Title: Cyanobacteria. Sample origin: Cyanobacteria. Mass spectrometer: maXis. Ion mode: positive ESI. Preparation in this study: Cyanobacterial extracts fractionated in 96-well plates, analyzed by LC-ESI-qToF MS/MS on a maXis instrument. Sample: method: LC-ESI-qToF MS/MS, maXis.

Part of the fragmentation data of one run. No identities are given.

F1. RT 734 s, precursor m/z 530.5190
90.982; 349
129.989; 349
158.964; 666
226.953; 894
261.131; 349
274.146; 374
393.213; 382
394.369; 431
405.120; 349
430.918; 357
482.391; 374
527.307; 398
528.548; 999
528.998; 561

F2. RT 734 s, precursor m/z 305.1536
92.054; 575
149.025; 817
153.120; 817
173.104; 833
174.013; 590
212.230; 530
234.961; 575
301.883; 772
303.101; 878
303.137; 999

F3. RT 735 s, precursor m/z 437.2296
168.012; 64
184.887; 104
266.964; 58
267.156; 68
300.969; 137
309.214; 64
321.871; 64
328.696; 58
371.161; 82
378.281; 59
434.296; 152
435.182; 61
435.237; 82
437.236; 999

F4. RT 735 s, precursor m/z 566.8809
158.964; 222
193.114; 166
226.952; 999
283.330; 166
294.940; 385
362.927; 814
430.914; 447
430.984; 170
492.551; 179
510.571; 188
511.603; 157
520.583; 194
564.606; 197
565.326; 262

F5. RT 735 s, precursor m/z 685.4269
171.057; 68
226.954; 79
243.118; 80
348.985; 72
357.242; 101
405.160; 74
418.931; 69
464.267; 80
489.894; 66
681.388; 110
682.380; 74
682.676; 80
683.357; 88
683.435; 999

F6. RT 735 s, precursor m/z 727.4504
158.967; 203
226.951; 220
243.122; 178
381.940; 190
399.209; 220
421.289; 178
591.052; 224
656.445; 220
683.467; 182
685.437; 999
686.438; 589
687.433; 250
725.405; 339
725.605; 216

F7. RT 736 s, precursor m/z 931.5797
503.245; 278
521.249; 232
547.232; 210
565.244; 863
566.245; 374
566.287; 357
593.274; 999
594.278; 454
607.252; 420
608.258; 247
653.293; 749
654.300; 236
885.553; 445
886.551; 298

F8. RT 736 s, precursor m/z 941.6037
226.950; 41
265.956; 40
430.918; 37
467.553; 33
498.904; 41
522.601; 52
634.870; 32
659.358; 47
685.369; 117
686.372; 34
687.379; 32
780.577; 37
905.403; 32
941.617; 999

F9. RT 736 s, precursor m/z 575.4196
132.084; 251
194.823; 331
246.065; 246
351.182; 346
355.149; 276
371.068; 251
376.138; 246
463.297; 999
507.294; 301
531.525; 552
571.812; 261
572.255; 261
572.520; 346
573.422; 462

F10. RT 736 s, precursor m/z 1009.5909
158.963; 96
226.952; 196
268.064; 81
336.936; 132
362.925; 101
521.216; 88
575.432; 106
659.363; 89
941.612; 999
942.617; 767
943.618; 204
944.619; 88
1007.739; 93
1009.600; 115

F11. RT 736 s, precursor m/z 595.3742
199.060; 118
215.094; 83
226.949; 127
256.293; 83
282.315; 132
283.335; 92
313.268; 100
423.301; 120
509.269; 88
525.286; 159
592.649; 112
593.332; 185
593.468; 188
595.380; 999

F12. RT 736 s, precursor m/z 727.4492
99.064; 70
173.076; 97
231.190; 80
291.147; 68
422.902; 70
575.431; 76
662.489; 75
685.437; 171
686.436; 242
725.523; 71
725.620; 97
725.708; 84
725.844; 72
727.458; 999

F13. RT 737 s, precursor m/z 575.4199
226.954; 26
351.175; 34
353.389; 15
463.300; 51
464.298; 16
507.186; 16
571.808; 21
573.305; 21
573.341; 22
573.405; 22
573.421; 18
573.435; 37
573.839; 23
575.427; 999

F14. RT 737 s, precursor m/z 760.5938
226.949; 181
265.962; 181
362.925; 138
395.326; 174
466.533; 147
566.869; 138
673.539; 999
674.541; 725
675.550; 395
686.568; 486
687.577; 154
688.569; 147
756.530; 228
757.025; 308

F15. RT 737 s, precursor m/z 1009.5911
125.105; 52
226.952; 150
353.954; 49
362.924; 58
575.425; 64
659.360; 50
685.371; 52
811.454; 54
941.616; 999
942.614; 582
943.625; 180
944.634; 102
1005.934; 52
1009.596; 87

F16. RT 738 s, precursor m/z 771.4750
107.968; 301
122.096; 216
217.102; 247
226.952; 999
270.985; 216
326.221; 235
362.930; 513
430.917; 417
498.903; 493
550.294; 247
566.883; 586
630.351; 204
634.880; 243
769.682; 478

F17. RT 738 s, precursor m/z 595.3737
171.054; 106
181.054; 116
199.064; 152
215.092; 110
226.949; 140
282.314; 122
313.275; 315
339.292; 124
407.196; 116
464.519; 134
525.284; 561
526.294; 150
577.522; 150
595.381; 999

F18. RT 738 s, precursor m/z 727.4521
243.950; 86
252.874; 124
432.915; 76
474.376; 73
575.419; 89
595.002; 71
659.374; 147
669.505; 70
685.439; 117
686.433; 117
725.447; 75
725.507; 122
725.658; 82
727.458; 999

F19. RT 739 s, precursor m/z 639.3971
141.085; 446
159.097; 446
186.087; 446
232.979; 464
255.227; 446
332.179; 473
375.213; 500
569.323; 999
570.315; 455
575.428; 758
606.410; 455
608.367; 437
623.798; 464
637.401; 517

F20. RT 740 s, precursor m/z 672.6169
226.955; 290
316.139; 94
401.943; 248
508.978; 116
558.372; 216
634.853; 100
669.405; 134
669.476; 194
669.537; 100
669.966; 96
670.400; 118
670.439; 98
670.503; 142
672.627; 999

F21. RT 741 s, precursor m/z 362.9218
157.103; 104
158.965; 826
159.970; 98
176.046; 100
179.104; 86
226.951; 999
227.957; 128
268.296; 90
294.127; 98
297.238; 86
313.195; 90
322.974; 94
360.137; 94
361.205; 88

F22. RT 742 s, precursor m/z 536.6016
129.986; 482
170.196; 405
226.954; 568
254.290; 508
255.142; 456
280.306; 474
284.294; 611
324.348; 379
336.927; 405
430.930; 379
468.294; 387
533.539; 370
533.576; 783
534.581; 999

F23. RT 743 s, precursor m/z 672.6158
142.069; 118
226.953; 165
265.961; 113
349.174; 104
401.934; 120
430.911; 124
469.932; 141
591.458; 139
668.948; 102
669.405; 209
669.467; 126
669.618; 130
669.970; 166
672.625; 999

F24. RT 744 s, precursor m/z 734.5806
144.104; 263
158.966; 63
226.952; 111
236.149; 566
237.125; 59
430.914; 138
456.367; 243
474.379; 999
475.383; 72
482.387; 155
500.394; 267
501.397; 106
647.520; 193
734.591; 68

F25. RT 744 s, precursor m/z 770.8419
158.963; 270
226.953; 999
362.928; 185
430.916; 444
498.051; 123
498.905; 344
502.257; 138
507.023; 121
557.271; 126
566.885; 344
634.857; 543
702.863; 145
766.653; 161
767.852; 126

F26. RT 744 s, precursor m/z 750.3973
275.127; 100
329.250; 79
466.530; 131
632.416; 93
683.426; 96
693.349; 107
695.342; 93
709.378; 999
710.376; 531
711.376; 500
712.378; 149
746.845; 259
747.853; 367
748.419; 106

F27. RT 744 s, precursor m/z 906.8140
226.952; 999
362.918; 230
537.228; 212
538.222; 205
539.242; 302
581.210; 260
582.216; 187
625.259; 178
631.249; 311
632.246; 251
634.875; 192
770.843; 173
903.554; 203
904.562; 251

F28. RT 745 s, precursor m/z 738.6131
226.990; 104
236.188; 670
237.194; 135
430.988; 131
456.443; 271
470.007; 116
474.461; 999
475.465; 245
482.469; 196
500.479; 279
501.482; 152
672.737; 117
734.715; 77
735.720; 105

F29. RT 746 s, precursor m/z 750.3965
226.987; 68
655.423; 38
683.562; 59
684.557; 41
693.462; 72
694.464; 64
695.458; 44
709.499; 999
710.506; 506
711.500; 636
712.500; 230
746.970; 77
747.568; 46
747.975; 91

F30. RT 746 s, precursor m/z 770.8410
122.116; 149
158.994; 158
226.989; 999
263.172; 152
294.984; 167
362.988; 407
430.986; 475
498.988; 387
557.863; 146
566.987; 322
587.373; 170
634.988; 401
636.999; 173
702.984; 161

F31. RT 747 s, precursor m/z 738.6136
226.989; 269
236.189; 360
266.008; 142
456.444; 249
470.009; 115
474.461; 999
475.458; 242
476.465; 113
482.466; 121
500.480; 393
501.484; 194
672.740; 87
673.747; 108
735.721; 85

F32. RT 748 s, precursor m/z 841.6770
158.993; 167
226.991; 999
227.991; 121
294.987; 118
362.995; 156
430.990; 255
566.987; 254
583.350; 151
634.985; 97
702.983; 236
772.624; 99
838.726; 95
839.638; 391
839.815; 137

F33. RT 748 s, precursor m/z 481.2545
122.915; 453
209.049; 525
226.946; 515
268.292; 443
278.097; 628
283.165; 422
343.220; 401
349.178; 443
413.347; 566
414.268; 443
420.891; 453
441.297; 999
442.210; 679
442.302; 628

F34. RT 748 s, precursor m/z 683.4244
158.963; 761
217.110; 606
226.951; 999
265.965; 963
282.285; 594
309.122; 618
353.190; 571
466.543; 642
478.006; 571
613.333; 773
648.411; 594
681.415; 725
681.479; 606
681.880; 749

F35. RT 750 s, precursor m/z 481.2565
155.140; 59
163.098; 86
226.953; 77
276.166; 56
277.934; 56
343.146; 60
372.899; 63
434.891; 62
441.295; 114
442.300; 76
478.498; 58
478.785; 62
479.312; 66
481.261; 999

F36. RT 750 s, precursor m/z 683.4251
150.133; 65
226.953; 158
320.848; 65
325.081; 147
351.241; 65
466.539; 110
592.493; 66
602.284; 70
613.341; 116
639.540; 66
650.434; 69
679.534; 69
681.387; 107
683.434; 999

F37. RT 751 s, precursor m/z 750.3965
653.310; 22
693.340; 50
694.342; 27
695.341; 28
709.370; 999
710.374; 481
711.371; 508
712.374; 171
713.377; 42
750.402; 30
